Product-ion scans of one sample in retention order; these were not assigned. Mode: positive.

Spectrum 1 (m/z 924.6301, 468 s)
312.2946: 129
639.3564: 142
921.6240: 132
924.6303: 9999

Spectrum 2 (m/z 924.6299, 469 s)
311.2923: 128
639.3571: 127
920.5995: 118
920.6791: 132
921.6182: 142
922.0050: 161
922.5976: 112
924.6306: 9999

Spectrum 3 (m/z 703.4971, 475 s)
419.2250: 81
703.4970: 9999

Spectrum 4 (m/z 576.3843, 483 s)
89.0599: 331
133.0869: 374
155.0984: 189
177.1131: 269
221.1389: 198
337.3107: 421
439.2524: 198
566.3988: 226
572.4209: 204
573.4207: 2042
573.9011: 285
574.3670: 322
574.4176: 916
576.3851: 9999

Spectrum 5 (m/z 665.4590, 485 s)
184.0735: 167
211.0924: 207
311.2956: 218
409.2224: 608
477.3589: 315
505.3511: 374
506.3467: 121
662.4124: 236
662.4503: 178
662.9079: 194
663.3954: 247
663.4493: 557
663.4800: 423
665.4600: 9999

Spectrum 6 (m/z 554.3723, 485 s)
133.0883: 347
166.0898: 196
177.1081: 234
232.1299: 276
339.3251: 221
399.2984: 213
525.2819: 171
543.3826: 501
543.8799: 305
551.3928: 1224
551.6277: 781
552.3905: 1542
552.6359: 456
554.3730: 9999

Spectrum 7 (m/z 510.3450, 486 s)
89.0588: 267
97.1011: 267
99.1150: 156
133.0850: 520
210.1127: 170
227.1341: 214
232.1302: 180
313.2986: 195
336.2660: 161
373.2163: 423
467.3504: 773
508.3513: 301
508.7258: 165
510.3445: 9999

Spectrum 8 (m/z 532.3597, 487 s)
89.0608: 429
115.0760: 385
115.1108: 953
117.0919: 1050
133.0936: 621
175.1357: 892
227.1342: 394
233.1767: 848
291.2172: 367
529.3994: 1636
529.9939: 385
530.3363: 376
530.4006: 674
532.3590: 9999

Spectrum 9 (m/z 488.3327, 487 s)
85.1002: 337
89.0587: 296
99.1149: 234
111.0834: 247
129.0443: 309
133.0878: 316
144.0784: 351
155.0997: 268
235.1265: 495
239.1582: 234
485.3714: 666
485.8539: 309
486.3945: 495
488.3325: 9999

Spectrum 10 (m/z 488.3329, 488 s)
81.0708: 315
82.0747: 413
89.0614: 669
133.0875: 758
188.1038: 276
225.1315: 276
227.1089: 295
233.1139: 984
235.1355: 256
325.3076: 256
338.3131: 266
485.3708: 1526
486.3532: 679
488.3307: 9999

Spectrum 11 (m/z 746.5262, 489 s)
117.0905: 9999
175.1332: 6259
177.1182: 3083
186.1251: 7895
233.1737: 4533
244.1676: 2617
302.2042: 2756
311.3004: 6728
743.4678: 5795
743.5140: 8925
743.9752: 3271
744.0237: 2617
744.4854: 2990
744.9714: 6259

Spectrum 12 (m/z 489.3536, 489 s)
86.1071: 402
95.0897: 489
102.0568: 445
109.0640: 417
111.1272: 402
131.0739: 417
156.1196: 445
177.1157: 431
233.1115: 4282
367.3347: 388
473.3297: 417
487.3139: 474
487.3649: 2198
489.3530: 9999

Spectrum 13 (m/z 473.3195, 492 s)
214.1538: 1301
249.0668: 5039
250.0750: 1158
305.1269: 5668
306.1329: 772
361.1941: 8515
362.1952: 3862
417.2556: 5346
418.2454: 935
419.2632: 935
452.3781: 833
471.3135: 1321
471.3708: 1240
473.3164: 9999

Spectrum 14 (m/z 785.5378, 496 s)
125.0976: 166
217.1086: 235
283.2598: 174
309.2814: 192
311.2924: 198
312.2919: 157
624.5403: 212
781.5161: 311
782.4955: 311
782.9893: 267
783.5289: 1003
783.7170: 183
783.9904: 160
785.5384: 9999

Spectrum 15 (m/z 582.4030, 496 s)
89.0612: 168
99.0816: 236
125.0545: 173
195.1006: 189
214.1555: 351
219.1351: 183
243.1789: 278
563.4289: 199
579.4202: 592
579.8973: 215
580.3873: 393
580.4443: 225
580.5514: 183
582.4034: 9999

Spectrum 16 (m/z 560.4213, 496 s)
115.1105: 3794
117.0918: 9999
137.1075: 923
173.1526: 5331
175.1334: 5844
199.1331: 923
233.1721: 923
291.2140: 1359
349.2556: 1205
501.4092: 1077
557.4395: 7436
558.3548: 974
558.4362: 1794
560.4266: 1230

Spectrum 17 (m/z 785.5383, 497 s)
184.0712: 164
309.2746: 335
624.5630: 213
781.4800: 173
781.5396: 193
781.5862: 300
782.0007: 217
782.4708: 237
782.5282: 280
782.9871: 169
783.5010: 464
783.5568: 468
783.9960: 317
785.5378: 9999

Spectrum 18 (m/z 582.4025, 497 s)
115.1088: 194
117.0603: 236
117.0888: 254
123.1177: 153
173.1529: 199
204.9737: 227
214.1536: 282
282.2790: 236
557.9968: 176
579.4196: 707
579.4778: 541
580.4269: 204
580.4758: 180
582.4028: 9999

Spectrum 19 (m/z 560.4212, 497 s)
115.0721: 1289
115.1124: 5053
117.0931: 5024
169.1254: 1263
173.1557: 2632
175.1324: 4604
176.1347: 1131
204.1816: 1027
233.1750: 2290
282.2779: 1684
307.1920: 1500
557.4355: 9999
558.3771: 2578
558.4416: 4580

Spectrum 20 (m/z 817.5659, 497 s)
89.0605: 185
184.0718: 718
199.1669: 223
283.2563: 248
309.2814: 177
311.2906: 185
813.5566: 559
813.6049: 349
814.0259: 281
814.5521: 592
815.0275: 256
815.5530: 1046
816.0394: 210
817.5646: 9999

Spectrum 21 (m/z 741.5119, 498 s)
97.0627: 123
215.1309: 166
283.2674: 181
309.2846: 271
323.2235: 128
703.5099: 130
737.9813: 194
738.4612: 255
738.5270: 174
738.9738: 330
739.4823: 498
739.5187: 414
739.9763: 130
741.5108: 9999

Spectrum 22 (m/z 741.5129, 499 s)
171.1364: 348
199.1325: 455
309.2785: 292
311.2925: 388
321.2458: 438
617.4235: 343
737.5219: 270
738.4891: 506
738.5413: 365
738.6016: 348
738.9608: 472
739.4865: 1427
739.9879: 292
741.5113: 9999

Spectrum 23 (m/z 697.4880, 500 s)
133.0866: 304
157.0980: 267
239.1458: 281
291.2366: 274
311.2885: 593
319.1538: 274
323.2572: 274
351.2693: 289
573.4012: 333
692.2518: 267
694.4583: 1230
694.5355: 489
695.4605: 1837
697.4845: 9999

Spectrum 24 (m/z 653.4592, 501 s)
89.0604: 301
309.2776: 279
337.2698: 400
339.2862: 608
399.2384: 542
483.3643: 498
529.3666: 296
601.5112: 504
633.4572: 329
637.4719: 301
650.4050: 438
650.4556: 849
651.4382: 893
653.4578: 9999

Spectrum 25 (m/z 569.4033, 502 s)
97.1014: 341
121.1344: 315
157.0834: 290
167.1048: 324
209.1167: 861
265.1769: 307
293.1791: 588
414.3938: 307
493.3843: 707
511.3936: 485
549.4222: 656
566.3592: 375
567.4205: 1550
569.4047: 9999

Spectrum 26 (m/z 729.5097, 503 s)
101.0628: 407
175.1345: 262
217.1060: 564
233.1785: 241
309.2777: 245
311.3057: 245
725.9868: 201
726.4609: 319
726.5146: 516
726.5755: 582
726.9537: 201
727.5146: 787
727.9655: 433
729.5117: 9999

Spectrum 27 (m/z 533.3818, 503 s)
87.0796: 265
123.0849: 281
139.0628: 273
168.1076: 225
177.1694: 241
242.1149: 257
282.2822: 322
283.2299: 265
292.2134: 241
311.2947: 450
332.1530: 233
531.2836: 257
531.3772: 1125
533.3798: 9999

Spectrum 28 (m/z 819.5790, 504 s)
161.0955: 387
227.1252: 332
259.1189: 380
311.2954: 851
339.3276: 470
815.5479: 857
815.6320: 885
816.0675: 1500
816.5584: 1266
816.6315: 989
817.0293: 671
817.5588: 1542
818.0273: 1687
819.5783: 9999

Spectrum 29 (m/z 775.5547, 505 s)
117.0892: 190
175.1330: 293
339.3249: 349
411.3663: 190
771.5156: 779
772.4928: 310
772.5198: 437
772.6078: 240
772.9594: 229
773.0186: 222
773.4940: 741
773.5394: 1644
773.6258: 254
775.5568: 9999

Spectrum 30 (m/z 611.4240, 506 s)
81.0318: 134
115.1110: 131
174.1539: 186
185.1349: 193
243.1817: 170
366.2300: 160
411.3688: 281
423.3591: 310
424.3371: 199
424.3625: 183
485.3519: 209
609.3840: 173
609.4393: 723
611.4249: 9999

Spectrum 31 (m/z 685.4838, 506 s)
223.0667: 458
227.1277: 374
311.2929: 502
339.3248: 895
355.0705: 487
359.0298: 379
371.1000: 595
429.0891: 408
682.4531: 517
682.4882: 778
682.5389: 595
683.4583: 1339
683.5043: 1152
685.4872: 9999

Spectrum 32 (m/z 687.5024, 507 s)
219.1513: 79
267.0045: 75
309.2829: 77
311.2961: 156
341.3348: 77
359.0232: 75
375.2038: 94
433.2182: 75
684.4313: 91
684.4731: 126
684.9280: 111
685.4841: 2668
685.5598: 118
687.5035: 9999

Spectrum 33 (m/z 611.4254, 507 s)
115.1081: 185
149.0973: 143
155.1025: 146
173.1519: 119
185.1329: 146
188.1270: 125
359.2115: 140
411.3624: 313
423.3648: 763
485.3615: 122
608.4507: 152
609.4349: 462
609.4689: 373
611.4235: 9999

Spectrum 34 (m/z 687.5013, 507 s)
117.0860: 64
177.1113: 64
321.2267: 72
355.0669: 97
389.2443: 62
405.2261: 57
667.5195: 63
684.4337: 70
684.5140: 88
684.5616: 67
684.9849: 94
685.3864: 75
685.4902: 1487
687.5016: 9999

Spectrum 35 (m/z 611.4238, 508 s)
141.0956: 152
177.1652: 188
185.1358: 224
359.2040: 166
360.2111: 198
411.3632: 652
412.3668: 295
423.3625: 513
467.3680: 224
485.3504: 250
608.4075: 282
608.9457: 182
609.4445: 536
611.4249: 9999

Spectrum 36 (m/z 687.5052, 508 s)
173.1323: 275
176.7886: 247
267.1196: 351
311.2960: 447
340.3204: 240
355.2407: 261
483.3992: 254
503.2959: 371
553.3644: 337
684.4678: 873
684.5251: 708
685.4211: 302
685.4816: 2302
687.5032: 9999

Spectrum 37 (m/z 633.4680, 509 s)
99.0822: 201
171.0613: 222
171.1363: 270
283.2572: 206
312.2984: 212
342.3139: 196
630.4180: 212
630.4771: 312
630.9374: 259
631.3383: 212
631.4183: 614
631.4481: 857
631.9374: 275
633.4677: 9999

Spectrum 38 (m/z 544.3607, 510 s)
81.0695: 463
113.1391: 386
127.1473: 463
183.1084: 489
186.1311: 425
339.3354: 438
409.2548: 412
442.2943: 438
467.8226: 425
496.8400: 450
541.3616: 978
541.4066: 888
542.3647: 837
544.3566: 9999

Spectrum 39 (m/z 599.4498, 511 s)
121.1010: 238
133.0817: 186
143.0864: 191
145.0996: 186
173.1565: 196
185.1580: 233
199.1353: 186
231.1974: 196
411.3653: 354
473.6824: 196
596.9019: 429
597.2863: 214
597.4351: 2232
599.4498: 9999

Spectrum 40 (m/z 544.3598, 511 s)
81.0320: 612
95.0138: 714
175.1306: 592
185.1173: 551
231.1409: 633
333.1641: 653
341.3090: 653
442.2947: 673
461.3321: 571
541.3937: 1571
541.4449: 1510
542.3802: 673
542.4429: 1489
544.3566: 9999

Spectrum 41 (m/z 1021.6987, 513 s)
227.1998: 464
228.2066: 181
371.1348: 97
1017.6811: 155
1017.7470: 307
1018.6444: 113
1018.6970: 111
1018.7695: 177
1019.6378: 153
1019.6908: 184
1019.8307: 78
1020.1108: 89
1020.1486: 80
1021.6975: 9999

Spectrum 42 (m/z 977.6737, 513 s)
227.2002: 547
228.2051: 134
283.2673: 193
309.2781: 102
559.3809: 123
777.4982: 143
973.5873: 124
973.6437: 132
973.6810: 111
973.7333: 145
974.1222: 123
974.6655: 173
975.6929: 154
977.6730: 9999

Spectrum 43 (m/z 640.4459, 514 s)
115.1111: 378
139.0725: 378
151.0079: 286
173.1537: 448
214.1511: 278
239.1557: 278
266.2267: 270
311.2928: 463
637.3736: 316
637.4437: 965
638.4105: 803
638.4562: 679
638.8745: 278
640.4443: 9999

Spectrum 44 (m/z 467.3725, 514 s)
83.0875: 495
95.0853: 515
99.1146: 495
186.1531: 535
187.0367: 475
261.2566: 436
265.1407: 436
307.1846: 436
309.2049: 436
327.1935: 475
343.7946: 693
448.2634: 772
465.2517: 832
467.3716: 9999

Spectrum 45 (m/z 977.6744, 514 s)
227.2006: 382
228.2036: 93
309.2704: 59
777.4908: 78
973.6291: 69
973.7195: 259
974.6210: 56
974.7259: 134
975.5966: 64
975.6884: 102
977.6733: 9999

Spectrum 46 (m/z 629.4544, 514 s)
81.0316: 4279
115.1128: 2037
117.0914: 5234
173.1531: 6450
185.1363: 4336
214.1552: 9999
231.1988: 1570
243.1719: 1664
387.2785: 1756
429.2841: 1383
445.3200: 1794
626.4252: 1738
627.4179: 3010
627.4508: 2580

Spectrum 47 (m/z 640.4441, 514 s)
115.1067: 198
135.1180: 174
211.1045: 198
214.1582: 170
243.1760: 246
272.1972: 262
283.2628: 182
629.4512: 186
630.4369: 186
637.4458: 369
637.4880: 277
638.4111: 650
638.4583: 277
640.4426: 9999

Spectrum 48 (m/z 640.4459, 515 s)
115.1112: 364
163.1142: 155
209.0770: 180
233.1781: 145
311.2882: 145
411.3607: 439
445.3304: 145
637.4136: 276
637.4415: 260
637.4874: 324
637.9706: 340
638.4132: 319
638.4645: 252
640.4459: 9999

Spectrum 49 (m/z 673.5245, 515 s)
157.0855: 256
286.8602: 220
331.1954: 215
417.2349: 338
574.8498: 190
640.9482: 226
669.4875: 246
669.9468: 236
670.4460: 256
670.5020: 292
670.9519: 262
671.4369: 436
671.5046: 3486
673.5217: 9999

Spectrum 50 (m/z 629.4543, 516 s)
81.0326: 2292
115.1107: 7890
117.0905: 4514
173.1537: 7104
185.1332: 4318
214.1539: 9999
231.1920: 2363
243.1727: 5019
272.1984: 2798
289.2348: 2363
347.2821: 1533
626.4908: 1350
627.4390: 1505
627.4762: 2180

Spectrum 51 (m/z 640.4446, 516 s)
117.0921: 141
173.1543: 184
185.1329: 110
214.1550: 257
243.1790: 135
272.6956: 128
371.2405: 145
411.3631: 257
621.4203: 159
637.4642: 230
637.5016: 213
638.4133: 147
638.4727: 236
640.4439: 9999

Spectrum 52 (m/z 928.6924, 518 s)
227.1461: 283
227.2010: 9999
228.2060: 1482
271.2279: 427
733.4647: 641
761.4745: 295
844.5876: 433
924.5447: 314
924.6426: 333
925.5891: 547
925.6449: 729
926.0952: 515
926.6184: 767
928.6868: 1739

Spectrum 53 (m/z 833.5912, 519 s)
99.0793: 2475
117.0927: 9999
175.1335: 5893
186.1254: 3159
215.1458: 4560
233.1719: 2573
273.1868: 2507
389.2461: 1889
652.5879: 2019
829.5289: 2442
829.5942: 4233
830.5410: 3647
830.5890: 4397
831.5621: 6186

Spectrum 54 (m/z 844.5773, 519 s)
117.0928: 257
175.1301: 298
195.1010: 251
227.2016: 1086
228.2060: 286
309.2741: 397
645.4285: 316
840.5488: 350
840.6232: 532
841.5705: 859
841.6213: 420
842.0983: 362
842.6062: 981
844.5827: 9999

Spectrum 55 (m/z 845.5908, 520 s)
175.1323: 129
227.2014: 271
228.1946: 97
244.1597: 114
645.4123: 163
738.4937: 97
841.5487: 202
841.5978: 250
842.5853: 151
842.6821: 117
843.0306: 108
843.5756: 768
844.0764: 395
845.5915: 9999

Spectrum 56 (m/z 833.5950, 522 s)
117.0926: 4419
175.1340: 3755
215.1420: 3022
227.1990: 5849
233.1765: 3022
244.1653: 9999
273.1911: 4384
331.2294: 3288
829.5496: 3554
829.5795: 3520
830.5510: 4353
831.5527: 5014
831.6205: 2756
833.5879: 5014

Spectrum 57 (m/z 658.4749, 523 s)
115.1131: 7053
117.0915: 2946
171.1357: 2420
173.1521: 8000
174.1584: 2894
185.1337: 7158
214.1547: 6998
231.2038: 2684
233.1728: 4788
243.1745: 4209
272.1975: 4474
411.3686: 2526
655.4649: 9999
656.4839: 6789

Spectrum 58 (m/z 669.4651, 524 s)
115.1132: 209
125.0952: 186
189.1260: 169
411.3809: 182
495.3982: 169
658.4647: 200
665.4863: 275
665.9562: 217
666.4029: 186
666.4542: 289
666.9834: 462
667.4024: 200
667.4858: 865
669.4669: 9999

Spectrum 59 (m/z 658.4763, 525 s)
81.0312: 4467
115.1111: 7240
117.0895: 3676
173.1552: 5825
185.1342: 7314
214.1559: 9999
231.1965: 3969
243.1772: 4411
301.2119: 1544
411.3626: 3198
412.3652: 3198
429.2823: 2427
655.3417: 1434
655.4790: 3916

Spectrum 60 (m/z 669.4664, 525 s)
115.1120: 169
133.0791: 152
199.1665: 141
214.1587: 223
243.1796: 293
512.2407: 101
631.4331: 124
665.5624: 101
666.4271: 220
666.4722: 145
666.5418: 120
666.9720: 145
667.4744: 256
669.4653: 9999

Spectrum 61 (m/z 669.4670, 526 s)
99.0796: 106
115.1168: 254
173.1543: 198
185.1337: 209
214.1531: 123
231.1937: 179
243.1718: 123
272.1975: 211
283.2645: 104
301.2201: 112
666.9887: 518
667.4901: 399
667.5482: 190
669.4653: 9999

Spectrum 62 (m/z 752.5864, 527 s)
95.0876: 174
217.1077: 107
227.2005: 9999
228.2040: 1662
229.2070: 121
255.2352: 115
309.2773: 141
557.3674: 879
669.4663: 346
669.9706: 182
749.4637: 133
749.5206: 410
750.5084: 172
752.5872: 2778

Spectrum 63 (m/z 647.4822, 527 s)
108.0860: 1289
115.1114: 7768
117.0903: 9999
173.1553: 4243
174.1540: 945
175.1341: 7148
176.1340: 1134
233.1728: 3144
234.1757: 1323
349.2563: 859
411.3601: 893
412.3661: 980
645.4805: 1237
647.4745: 2130

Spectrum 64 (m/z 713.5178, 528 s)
185.1564: 116
229.1576: 64
359.2595: 66
361.2329: 64
431.2430: 64
513.3602: 90
669.9954: 83
709.5174: 68
710.4994: 130
710.6331: 129
710.9777: 81
711.1742: 72
711.4965: 263
713.5176: 9999

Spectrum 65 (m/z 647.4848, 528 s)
99.0831: 2209
101.0973: 1910
115.1102: 6415
117.0902: 9999
173.1548: 6747
175.1308: 6952
231.1923: 3462
232.1874: 1553
233.1755: 5732
291.2151: 3044
412.3609: 3820
415.3010: 1522
644.9340: 1522
645.4709: 2507

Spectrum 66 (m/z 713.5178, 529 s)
227.2022: 50
513.3423: 111
710.4643: 61
711.5110: 61
713.5170: 9999

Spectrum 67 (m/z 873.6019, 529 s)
143.0851: 308
199.1338: 294
307.2955: 343
309.2738: 441
312.2951: 308
757.5365: 301
869.5806: 574
869.6726: 532
870.0679: 1784
870.6134: 364
871.0848: 1169
871.1306: 987
871.6030: 2218
873.6012: 9999

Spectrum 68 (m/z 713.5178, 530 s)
513.3391: 98
713.5180: 9999

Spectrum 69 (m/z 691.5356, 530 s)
227.2012: 9999
228.2036: 1638
229.2151: 222
243.1784: 142
271.2352: 139
283.2620: 121
307.2660: 121
310.2789: 126
405.2255: 126
687.5345: 1161
688.4440: 158
688.5398: 2353
689.4440: 201
689.5463: 726

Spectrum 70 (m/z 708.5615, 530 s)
83.0870: 162
227.2014: 9999
228.2034: 1252
291.2071: 175
311.2952: 337
367.3529: 229
411.3615: 184
513.3394: 1284
574.4066: 193
625.4490: 166
705.5131: 332
706.4918: 166
706.5272: 292
708.5621: 3139

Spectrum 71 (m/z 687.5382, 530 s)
101.0994: 221
115.1157: 259
227.2009: 9086
228.2126: 431
276.2304: 173
309.2802: 227
336.2178: 178
403.3162: 264
405.2224: 189
405.8806: 205
685.2159: 205
685.5222: 3613
685.9881: 205
687.5382: 9999

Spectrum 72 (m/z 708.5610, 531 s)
152.0678: 278
227.1998: 9999
228.2034: 1056
229.0284: 270
307.2825: 352
309.2804: 410
389.2729: 278
513.3422: 2219
704.5146: 287
705.5095: 810
706.4623: 467
706.5200: 549
706.9734: 311
708.5579: 2744

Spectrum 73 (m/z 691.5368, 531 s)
115.1120: 242
118.1015: 180
133.0904: 242
193.1235: 175
227.2012: 9999
228.2034: 2573
459.3163: 162
678.4346: 171
687.5337: 1248
688.5403: 4543
688.9595: 242
689.4672: 642
689.5425: 1822
689.9688: 220

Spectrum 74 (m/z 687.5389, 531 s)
89.0615: 158
115.1102: 150
214.1563: 289
227.2003: 2800
228.2027: 488
255.2374: 188
273.1723: 146
309.2797: 176
429.2629: 150
679.6918: 143
683.4863: 139
684.5081: 578
685.5212: 3532
687.5375: 9999

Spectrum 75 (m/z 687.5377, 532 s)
81.0321: 217
115.1105: 215
197.1550: 137
214.1575: 383
227.2002: 1329
228.2072: 185
243.1736: 134
307.2642: 142
683.5171: 147
684.4283: 174
684.4921: 180
685.5265: 2458
685.9510: 123
687.5368: 9999

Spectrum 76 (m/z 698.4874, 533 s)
173.1562: 483
243.1723: 352
295.2278: 283
309.2745: 462
407.3174: 262
496.4436: 235
545.3046: 310
643.7347: 310
695.3963: 262
695.4559: 373
695.5411: 856
695.9780: 317
696.5479: 290
698.4861: 9999

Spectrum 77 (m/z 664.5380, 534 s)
87.0434: 1395
117.0926: 1512
227.1677: 1512
227.2009: 9999
228.2069: 3759
299.2922: 1608
431.3059: 1158
443.3025: 922
469.2753: 922
510.8155: 993
623.4592: 1158
661.4946: 2175
661.9683: 1277
662.4772: 1867

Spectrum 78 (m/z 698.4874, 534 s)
173.1506: 179
243.1751: 194
307.2628: 523
309.2777: 384
311.2961: 183
417.2266: 340
694.9766: 220
695.4408: 263
695.4881: 238
695.5201: 381
695.5654: 260
696.0016: 827
696.5171: 531
698.4888: 9999

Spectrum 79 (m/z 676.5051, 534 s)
99.0432: 1402
115.1113: 4328
117.0903: 9999
173.1526: 5151
175.1333: 2347
231.1957: 1494
233.1764: 1555
234.1779: 1372
289.2448: 1372
349.2613: 1494
673.4590: 3415
673.5071: 1920
674.4557: 2712
674.6245: 2561

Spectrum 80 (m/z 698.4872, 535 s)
108.0865: 120
173.1509: 142
301.2200: 140
307.2662: 184
309.2844: 175
418.2226: 144
687.4864: 138
695.4576: 189
695.4946: 155
695.5374: 178
696.0089: 417
696.3959: 162
696.5065: 544
698.4858: 9999

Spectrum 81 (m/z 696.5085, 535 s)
115.1109: 2590
173.1514: 2225
214.1560: 1521
227.1298: 1380
309.2773: 2873
311.2886: 1183
676.6339: 1549
693.4657: 9999
693.5229: 2365
693.9213: 2027
693.9636: 5380
694.4810: 4450
694.9731: 1831
696.5051: 4873

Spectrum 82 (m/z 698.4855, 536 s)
214.1567: 161
215.1565: 96
231.1995: 110
272.2018: 261
272.6973: 93
291.2067: 119
301.2143: 212
310.2787: 93
311.2952: 89
694.4512: 91
694.9684: 133
696.0091: 447
696.5179: 396
698.4883: 9999

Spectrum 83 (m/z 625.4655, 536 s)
227.9254: 234
289.9433: 214
331.9546: 248
393.9688: 273
413.9768: 223
455.9868: 243
475.9942: 281
477.9892: 345
540.0069: 856
541.0096: 209
558.0187: 352
622.0287: 9999
623.0316: 2636
625.4644: 1277

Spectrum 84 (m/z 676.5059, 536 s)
101.0967: 1393
115.0762: 1393
115.1109: 2959
117.0924: 9999
173.1527: 5493
175.1334: 4294
176.1340: 1122
231.1992: 1122
233.1754: 3850
291.2215: 1122
309.2733: 1141
673.4625: 1566
673.5063: 2051
674.4604: 2204

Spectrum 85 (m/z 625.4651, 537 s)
229.9207: 125
245.9377: 161
289.9446: 140
331.9524: 149
393.9699: 223
413.9755: 126
455.9849: 186
475.9935: 171
477.9879: 234
540.0059: 574
558.0129: 240
622.0287: 9999
623.0319: 2734
625.4656: 1820

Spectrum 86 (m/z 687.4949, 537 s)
81.0322: 4096
101.0955: 2181
115.1123: 5307
117.0925: 3296
173.1520: 9999
174.1558: 2085
185.1335: 4304
214.1544: 8544
231.1955: 2922
233.1753: 1564
243.1774: 5346
272.1943: 1782
289.2347: 1697
685.5233: 3964

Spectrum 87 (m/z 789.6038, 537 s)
242.2203: 181
244.1385: 201
280.1344: 215
309.2698: 230
317.8907: 181
623.4059: 210
623.4568: 245
733.4927: 186
785.5537: 294
785.6154: 401
786.5468: 337
787.5064: 514
787.5856: 1927
789.6047: 9999

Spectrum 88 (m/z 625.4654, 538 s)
227.9267: 263
245.9364: 321
246.9213: 206
290.9258: 202
331.9544: 311
393.9704: 266
413.9772: 244
475.9958: 257
477.9892: 249
540.0054: 738
558.0168: 303
622.0291: 9999
623.0314: 2751
625.4650: 1241

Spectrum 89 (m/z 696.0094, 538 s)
81.0766: 1848
89.0607: 1380
173.1547: 2383
214.1578: 2004
243.1781: 3296
309.2740: 1737
309.3085: 1113
310.2811: 1559
367.3568: 1269
692.4663: 2895
693.4679: 9999
693.9625: 8285
694.4722: 5322
696.0094: 4074

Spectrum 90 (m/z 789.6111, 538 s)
206.1424: 255
227.1300: 291
283.2695: 297
309.2751: 350
567.3315: 303
621.4410: 403
728.9767: 303
785.5331: 688
786.6139: 303
787.0450: 332
787.5080: 765
787.5919: 2385
788.0313: 303
789.6028: 9999

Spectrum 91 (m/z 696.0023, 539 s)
115.1131: 2019
167.0685: 925
173.1516: 2700
214.1543: 1922
259.1137: 925
301.2195: 1752
309.2787: 1703
445.3156: 1265
692.5015: 997
692.9548: 3188
693.4641: 9999
693.5208: 2529
693.9687: 7079
694.4666: 7226
